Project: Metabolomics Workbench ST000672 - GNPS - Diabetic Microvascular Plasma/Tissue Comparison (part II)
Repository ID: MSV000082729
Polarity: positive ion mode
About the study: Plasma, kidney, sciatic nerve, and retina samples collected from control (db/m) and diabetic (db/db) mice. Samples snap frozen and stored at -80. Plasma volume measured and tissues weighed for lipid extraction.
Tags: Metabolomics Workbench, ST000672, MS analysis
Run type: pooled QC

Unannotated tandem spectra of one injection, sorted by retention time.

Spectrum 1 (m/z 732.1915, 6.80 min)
184.073 8
312.987 12
314.985 11
386.967 12
460.951 27
506.940 15
520.953 49
553.001 11
566.977 12
732.181 100

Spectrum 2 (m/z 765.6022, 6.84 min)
184.074 5
185.077 3
186.079 4
187.082 1
579.536 3
580.538 39
623.546 2
624.545 12
760.584 6
765.592 100

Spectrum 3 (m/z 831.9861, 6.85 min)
184.075 65
185.079 14
520.969 15
649.491 12
649.521 13
773.511 52
810.606 80
811.609 100
812.611 74
812.643 14

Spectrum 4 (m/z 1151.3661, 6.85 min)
184.074 9
599.503 8
723.479 7
760.588 91
761.597 40
782.574 100
782.620 7
783.570 28
783.595 5
1151.369 41

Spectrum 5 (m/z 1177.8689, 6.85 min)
760.586 100
761.581 23
761.603 25
782.557 21
808.587 24
809.597 16
834.599 17
834.623 28
835.604 28
1177.883 52

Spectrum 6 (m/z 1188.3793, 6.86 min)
599.502 21
760.585 65
761.588 28
782.575 100
783.579 47
808.566 12
834.601 49
856.582 94
857.587 23
1188.371 96

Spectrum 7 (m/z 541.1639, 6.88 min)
282.051 14
283.049 30
284.050 35
285.047 21
286.047 14
419.034 7
420.033 16
508.105 39
524.135 31
541.162 100

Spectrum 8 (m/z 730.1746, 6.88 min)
239.004 28
252.983 55
255.001 21
297.047 29
312.986 88
326.966 61
385.274 26
520.955 37
566.979 46
730.171 100

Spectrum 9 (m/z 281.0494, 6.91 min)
73.050 2
178.997 1
191.002 4
192.983 1
202.997 3
205.016 5
207.033 4
248.990 32
265.023 29
281.053 100

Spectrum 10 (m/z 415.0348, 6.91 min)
73.048 3
184.072 7
184.081 2
184.092 1
326.966 50
326.999 2
333.284 2
370.946 2
399.001 1
415.039 100

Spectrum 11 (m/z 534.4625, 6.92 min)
252.270 5
264.270 100
270.284 3
282.278 12
282.297 3
516.514 8

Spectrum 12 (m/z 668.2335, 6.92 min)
372.949 12
386.968 66
446.972 36
448.975 22
460.961 27
475.001 23
489.058 45
503.040 100
547.044 37
651.222 14

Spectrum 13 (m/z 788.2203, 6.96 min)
86.098 2
125.000 6
184.074 100
185.077 37
186.078 13
786.090 7

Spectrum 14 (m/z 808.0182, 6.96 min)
184.074 60
185.078 7
596.934 7
603.540 10
625.518 28
642.964 5
749.512 38
786.599 62
787.604 100
788.608 48

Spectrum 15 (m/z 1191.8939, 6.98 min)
184.073 14
786.601 100
787.602 89
788.602 32
789.621 7
808.584 44
809.588 53
810.596 67
811.604 29
1191.887 94

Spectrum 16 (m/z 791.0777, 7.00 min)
184.073 100
185.076 48
186.078 49
328.969 18
520.954 22
521.953 44
566.974 17
567.975 36
581.955 44
583.959 19

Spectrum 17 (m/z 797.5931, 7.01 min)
184.074 33
502.329 3
603.536 3
625.519 12
656.566 3
749.511 16
750.510 3
786.601 100
787.604 23
788.604 2

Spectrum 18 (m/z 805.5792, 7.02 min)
184.073 2
502.332 13
506.360 12
507.365 2
603.535 5
663.441 5
765.472 2
786.602 6
787.599 2
805.573 100

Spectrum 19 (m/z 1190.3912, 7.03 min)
184.073 6
625.518 4
749.512 8
786.599 74
787.605 15
808.581 100
809.585 15
1190.380 41

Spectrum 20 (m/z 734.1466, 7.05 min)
184.074 52
299.005 9
372.993 11
386.971 27
432.996 20
446.974 11
460.951 11
506.969 11
520.956 31
734.148 100

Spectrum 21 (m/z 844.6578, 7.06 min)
184.074 12
786.602 100
844.655 17

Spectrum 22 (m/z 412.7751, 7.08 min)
71.080 2
86.100 4
125.001 2
163.016 3
221.085 4
319.195 100
323.215 2
323.230 7
323.238 2
339.327 3

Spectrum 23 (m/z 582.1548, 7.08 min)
267.002 37
281.054 13
339.287 12
341.053 33
355.075 57
400.980 10
415.038 11
489.064 10
547.471 16
582.157 100

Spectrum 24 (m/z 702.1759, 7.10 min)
386.971 21
432.920 10
446.960 49
460.953 40
492.992 11
506.975 34
520.959 30
534.969 9
581.029 20
702.177 100

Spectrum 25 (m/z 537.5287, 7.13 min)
264.266 9
265.272 18
266.276 18
281.052 18
282.052 26
282.280 33
283.286 8
504.117 10
520.135 11
537.534 100

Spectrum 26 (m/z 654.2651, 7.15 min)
326.966 23
386.971 7
400.984 100
401.020 40
445.086 12
446.973 31
475.072 11
489.054 40
535.133 18
654.264 58

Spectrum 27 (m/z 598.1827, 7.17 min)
312.986 34
327.007 19
327.041 21
372.992 39
386.967 20
386.990 15
387.051 15
400.981 20
447.049 19
598.179 100

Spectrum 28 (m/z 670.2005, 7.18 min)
326.962 13
386.969 29
415.037 19
446.972 55
460.956 47
475.005 31
503.002 17
549.061 19
637.093 21
670.199 100

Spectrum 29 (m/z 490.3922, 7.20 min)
83.085 11
100.113 73
147.076 5
149.029 8
165.092 10
207.100 34
431.384 7
473.339 6
473.400 78
490.397 100

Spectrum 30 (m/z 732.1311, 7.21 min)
239.007 56
252.983 25
299.007 73
312.952 20
312.987 47
326.967 25
372.990 58
386.973 41
520.953 31
732.136 100
